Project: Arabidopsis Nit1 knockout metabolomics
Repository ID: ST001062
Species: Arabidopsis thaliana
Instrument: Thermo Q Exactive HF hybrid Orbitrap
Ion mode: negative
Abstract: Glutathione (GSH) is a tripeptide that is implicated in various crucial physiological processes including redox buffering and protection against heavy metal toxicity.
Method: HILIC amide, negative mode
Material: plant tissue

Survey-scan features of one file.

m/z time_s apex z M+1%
336.859 1 1.1e6 - -
136.909 1 3.9e5 - -
126.880 1 2.8e5 - -
172.867 1 2.3e5 - -
170.870 2 3.7e5 - -
119.946 5 2.9e5 - -
160.841 5 2.3e6 - -
91.002 7 1.6e6 - -
100.932 8 6.2e5 - -
119.946 8 3.8e5 - -
146.965 8 7.9e5 - -
89.023 10 2.3e5 - -
128.958 11 2.3e5 - -
91.002 12 1.7e6 - -
115.920 13 2.3e5 - -
100.932 13 7.4e5 - -
146.965 14 1.0e6 - -
128.958 14 2.5e5 - -
94.924 14 1.8e5 - -
132.867 17 6.1e5 - -
146.965 18 1.0e6 - -
119.946 18 5.7e5 - -
101.023 19 2.5e5 - -
89.023 19 2.3e5 - -
121.943 21 1.9e5 - -
94.924 21 2.0e5 - -
144.922 22 3.1e5 - -
160.841 24 1.6e6 - -
92.927 25 2.8e5 - -
146.965 26 1.0e6 - -
119.946 26 5.8e5 - -
133.013 26 2.3e5 - -
121.943 26 2.0e5 - -
255.822 27 1.1e6 - -
257.819 27 1.1e6 - -
259.816 27 3.8e5 - -
89.023 27 2.4e5 - -
226.996 27 2.1e5 - -
116.927 27 6.5e5 - -
121.943 29 1.8e5 - -
116.927 32 8.6e5 - -
101.023 32 2.5e5 - -
128.958 32 2.3e5 - -
91.002 33 1.7e6 - -
146.965 34 9.9e5 - -
116.927 34 9.0e5 - -
119.946 34 5.4e5 - -
132.867 34 4.0e5 - -
89.023 34 2.3e5 - -
134.894 34 1.8e5 - -
100.932 35 2.5e6 - -
121.943 35 1.9e5 - -
144.922 37 8.3e5 - -
92.927 37 3.1e5 - -
128.958 37 2.4e5 - -
94.924 37 2.0e5 - -
100.932 38 2.6e6 - -
133.013 38 2.2e5 - -
119.946 39 6.2e5 - -
132.867 39 4.2e5 - -
160.841 40 9.3e5 - -
146.965 40 1.2e6 - -
116.927 40 9.5e5 - -
115.920 40 8.5e5 - -
101.933 40 3.2e5 1 6
169.833 40 2.3e5 - -
121.943 40 1.9e5 - -
99.925 40 1.8e5 - -
167.836 41 2.0e5 - -
119.946 42 6.3e5 - -
162.939 42 3.0e5 - -
135.920 42 2.2e5 - -
89.023 43 2.2e5 - -
190.015 43 1.8e5 - -
165.020 44 5.1e5 1 10
237.017 44 3.0e5 - -
146.938 44 4.1e5 - -
144.964 44 2.5e5 - -
169.015 44 2.2e5 - -
116.024 44 2.2e5 - -
219.042 44 1.9e5 1 11
141.020 45 1.7e6 1 7
118.004 45 1.4e6 1 6
161.010 45 1.2e6 1 6
239.032 45 3.0e5 - -
128.958 45 2.5e5 - -
133.013 45 2.2e5 - -
140.024 45 2.1e5 - -
90.008 45 1.6e6 - -
160.841 45 9.1e5 - -
183.031 45 2.0e5 - -
109.998 46 1.0e6 - -
116.024 46 5.3e5 1 7
222.042 46 2.6e5 1 16
144.019 47 4.6e5 - -
108.985 47 2.3e5 - -
134.894 47 2.1e5 - -
209.047 47 2.0e5 - -
121.003 47 1.8e5 - -
195.810 47 2.0e6 - -
117.020 47 3.4e5 - -
100.926 47 2.3e5 - -
100.963 47 2.1e5 - -
198.905 48 2.3e6 - -
197.807 48 2.3e6 1 3
222.884 48 1.6e6 - -
215.932 48 1.6e6 - -
200.902 48 1.5e6 - -
217.929 48 1.1e6 - -
271.995 48 6.7e5 - -
247.957 48 6.2e5 - -
273.992 48 3.9e5 - -
153.868 48 3.1e5 - -
202.899 48 2.8e5 - -
100.927 48 2.8e5 - -
102.949 48 2.4e5 - -
201.802 48 2.0e5 - -
100.941 48 1.9e5 - -
82.953 48 1.9e5 - -
155.865 48 1.9e5 - -
220.887 48 2.6e6 - -
236.861 48 1.3e6 - -
238.858 48 8.5e5 - -
94.003 48 6.4e5 - -
118.015 48 5.4e5 1 6
489.278 48 4.8e5 1 29
198.874 48 4.5e5 - -
148.952 48 2.5e5 - -
224.881 48 2.5e5 - -
183.926 49 4.1e5 - -
163.947 49 1.1e6 - -
111.985 49 2.3e5 - -
128.964 50 5.1e5 - -
132.867 50 3.7e5 - -
100.932 50 2.2e6 - -
98.954 50 1.5e6 - -
116.927 50 7.2e5 - -
144.922 50 7.0e5 1 2
119.946 50 5.5e5 - -
274.955 50 3.3e5 - -
215.019 50 3.2e5 - -
92.927 50 3.0e5 - -
101.933 50 2.7e5 - -
146.035 50 2.7e5 - -
162.939 50 2.5e5 - -
135.920 50 2.0e5 - -
121.943 50 1.9e5 - -
94.924 50 1.9e5 - -
98.948 51 2.0e6 - -
168.020 51 3.9e5 - -
104.034 51 1.9e5 - -
165.040 52 7.4e5 1 5
239.060 52 7.2e5 - -
313.079 52 4.4e5 - -
132.867 52 3.8e5 - -
128.958 53 2.3e5 - -
146.965 54 9.0e5 - -
115.920 54 6.8e5 - -
135.920 54 1.8e5 - -
160.841 54 1.0e6 - -
65.013 55 9.2e5 - -
109.998 55 2.7e5 - -
458.103 55 3.0e5 1 26
93.008 55 2.8e5 - -
473.283 55 2.2e5 1 29
92.927 56 3.2e5 - -
147.030 56 2.8e5 - -
130.040 56 2.4e6 1 8
116.024 56 1.2e6 1 7
144.056 56 7.6e5 1 8
142.040 56 5.8e5 1 7
140.024 56 4.6e5 - -
156.056 56 2.6e5 - -
115.029 56 2.5e5 - -
117.045 56 2.5e5 - -
89.013 56 2.0e5 - -
100.932 57 2.2e6 - -
164.046 57 2.0e6 1 9
239.060 57 2.0e6 - -
116.927 57 9.6e5 - -
112.984 57 7.3e5 - -
132.867 57 6.9e5 - -
134.864 57 4.9e5 - -
223.028 57 4.5e5 - -
444.106 57 4.2e5 - -
446.103 57 3.6e5 - -
130.998 57 3.6e5 - -
187.941 57 2.8e5 - -
257.043 57 2.6e5 - -
240.058 57 2.4e5 - -
283.264 57 2.4e5 1 18
241.056 57 2.2e5 - -
191.019 57 2.2e5 - -
225.967 57 2.2e5 - -
94.924 57 2.0e5 - -
205.839 57 1.9e5 - -
402.164 57 1.9e5 - -
207.836 57 1.8e5 - -
121.040 57 2.5e6 1 6
107.024 57 1.6e6 1 6
160.841 57 1.1e6 1 4
231.932 57 1.1e6 - -
226.996 57 5.8e5 1 8
258.052 57 3.9e5 - -
133.013 57 3.4e5 - -
128.958 57 3.3e5 - -
164.835 57 3.3e5 - -
418.072 57 2.7e5 - -
169.833 57 2.2e5 - -
221.903 57 2.1e5 - -
167.836 57 2.0e5 - -
215.032 57 1.8e5 - -
136.862 57 1.8e5 - -
255.822 58 9.8e5 - -
257.819 58 9.2e5 - -
155.061 58 4.2e5 1 9
252.124 58 4.4e5 1 13
259.816 58 3.2e5 - -
297.244 58 1.8e5 - -
169.040 59 6.0e5 - -
132.056 59 3.6e5 - -
339.200 59 3.3e5 1 21
187.051 59 2.5e6 1 10
120.056 59 4.7e5 - -
321.211 59 4.2e5 - -
163.907 59 2.2e5 - -
157.051 59 2.0e5 - -
152.028 60 1.5e6 - -
185.017 60 2.1e5 - -
211.097 60 7.9e5 1 12
267.124 60 4.0e5 - -
307.195 60 3.1e5 - -
115.003 60 2.9e5 - -
134.035 61 1.1e6 1 6
195.102 61 6.8e5 - -
151.112 61 5.9e5 - -
239.092 61 5.9e5 1 15
325.184 61 5.6e5 1 19
148.051 61 4.4e5 - -
146.035 61 2.7e5 - -
234.937 61 2.4e5 - -
598.506 61 1.9e5 - -
181.050 61 1.0e6 1 9
337.206 61 5.0e5 - -
135.019 61 5.0e5 - -
269.212 61 3.0e5 1 18
120.019 61 2.3e5 - -
226.108 61 1.9e5 - -
131.001 61 1.8e5 - -
109.040 62 2.2e6 1 6
138.019 62 8.1e5 - -
108.019 62 5.3e5 - -
279.164 62 5.3e5 - -
69.016 62 4.7e5 - -
268.943 62 3.8e5 - -
80.024 62 2.6e5 - -
206.996 62 2.3e5 - -
82.029 62 2.0e5 - -
122.035 62 2.5e6 - -
95.024 62 2.3e6 1 6
106.040 62 1.5e6 1 5
184.051 62 1.1e6 - -
428.092 62 8.2e5 1 18
98.024 62 7.0e5 - -
69.008 62 2.9e5 - -
81.008 62 2.5e5 - -
155.873 62 2.4e5 - -
157.040 62 2.0e5 - -
122.035 63 1.2e6 - -
309.174 63 1.1e6 1 14
84.985 63 7.7e5 - -
221.045 63 3.0e5 - -
156.031 63 2.4e5 - -
186.903 63 2.1e5 - -
142.913 63 1.8e5 - -
92.024 63 6.8e5 1 3
350.126 63 2.0e5 - -
119.024 63 1.9e5 - -
178.880 63 2.6e6 - -
121.028 63 1.2e6 - -
180.878 63 1.1e6 1 2
224.093 63 8.4e5 1 9
285.841 63 4.8e5 - -
200.881 63 4.4e5 1 5
227.865 63 3.7e5 - -
201.876 63 2.8e5 1 18
381.232 63 2.1e5 - -
244.909 63 2.0e5 - -
158.924 64 1.3e6 - -
138.940 64 1.3e6 - -
158.900 64 6.4e5 1 7
154.914 64 4.4e5 - -
142.952 64 3.9e5 - -
155.906 64 2.7e5 1 10
251.132 64 2.5e5 - -
169.013 65 3.2e5 - -
264.830 65 1.8e6 - -
191.049 65 1.4e6 - -
206.854 65 9.5e5 - -
266.827 65 7.5e5 - -
231.051 65 5.8e5 1 9
147.048 65 4.7e5 - -
353.201 65 3.8e5 - -
208.851 65 3.5e5 - -
184.051 65 2.9e5 - -
440.066 65 2.2e5 - -
107.024 66 1.6e6 1 6
241.823 66 9.1e5 - -
243.820 66 6.5e5 - -
301.835 66 2.8e5 - -
297.153 66 2.7e5 1 14
235.055 66 2.0e5 - -
299.034 66 1.9e5 - -
402.261 66 6.3e5 1 20
183.848 66 6.0e5 - -
218.817 66 4.4e5 - -
278.829 66 4.4e5 - -
185.845 66 4.1e5 - -
220.814 66 3.8e5 - -
375.242 66 3.7e5 - -
176.874 66 2.5e5 - -
146.965 67 5.9e5 - -
411.057 67 3.8e5 1 19
152.017 67 3.2e5 - -
280.826 67 2.9e5 - -
213.015 67 2.2e5 - -
101.023 67 1.8e6 1 5
255.822 67 7.4e5 - -
257.819 67 6.8e5 - -
98.024 67 5.5e5 - -
119.946 67 3.5e5 - -
259.816 67 2.3e5 - -
226.996 67 2.2e5 - -
267.160 67 1.9e5 - -
106.040 68 4.6e5 - -
120.056 68 3.4e5 - -
92.024 68 2.9e5 - -
397.227 68 2.8e5 - -
115.920 68 6.3e5 - -
112.986 68 5.3e5 - -
89.023 68 2.9e5 - -
92.927 68 1.8e5 - -
146.996 69 7.8e5 - -
174.015 69 3.5e5 - -
164.899 69 2.6e6 - -
241.012 69 1.1e6 1 10
166.896 69 4.2e5 - -
148.993 69 2.5e5 - -
221.082 69 1.9e5 - -
85.011 69 1.8e5 - -
75.007 70 2.3e6 - -
145.013 70 2.2e6 1 6
197.807 70 1.7e6 1 2
99.008 70 1.4e6 1 5
195.810 70 1.4e6 1 3
259.003 70 1.2e6 1 10
144.922 70 7.1e5 - -
175.024 70 7.0e5 1 7
73.028 70 6.3e5 - -
205.035 70 6.2e5 1 8
251.041 70 5.6e5 1 9
89.023 70 5.3e5 - -
154.998 70 5.1e5 - -
363.931 70 5.1e5 - -
88.987 70 5.1e5 - -
100.003 70 4.5e5 - -
149.008 70 2.4e5 - -
71.013 70 2.1e5 - -
185.081 70 2.0e5 - -
219.014 70 1.9e5 - -
104.034 70 1.9e5 - -
576.129 70 8.9e5 1 29
586.158 70 5.2e5 1 35
540.152 70 5.0e5 1 29
603.148 70 4.2e5 1 30
177.991 71 4.6e5 - -
121.028 71 3.0e5 - -
101.933 71 2.5e5 - -
385.130 71 2.1e5 - -
199.804 71 8.7e5 - -
419.067 71 5.4e5 - -
208.969 71 4.6e5 - -
155.873 71 2.9e5 - -
540.228 71 2.2e5 - -
108.019 72 1.1e6 - -
411.057 72 1.1e6 1 19
162.838 72 7.4e5 - -
160.841 72 7.4e5 - -
208.850 72 6.7e5 - -
255.822 72 6.3e5 - -
206.852 72 5.4e5 - -
187.860 72 5.3e5 - -
189.857 72 3.7e5 - -
132.867 72 3.6e5 - -
134.864 72 2.3e5 - -
164.835 72 2.2e5 - -
343.213 72 2.2e5 - -
259.816 72 2.1e5 - -
173.118 72 2.0e5 - -
100.932 72 2.6e6 - -
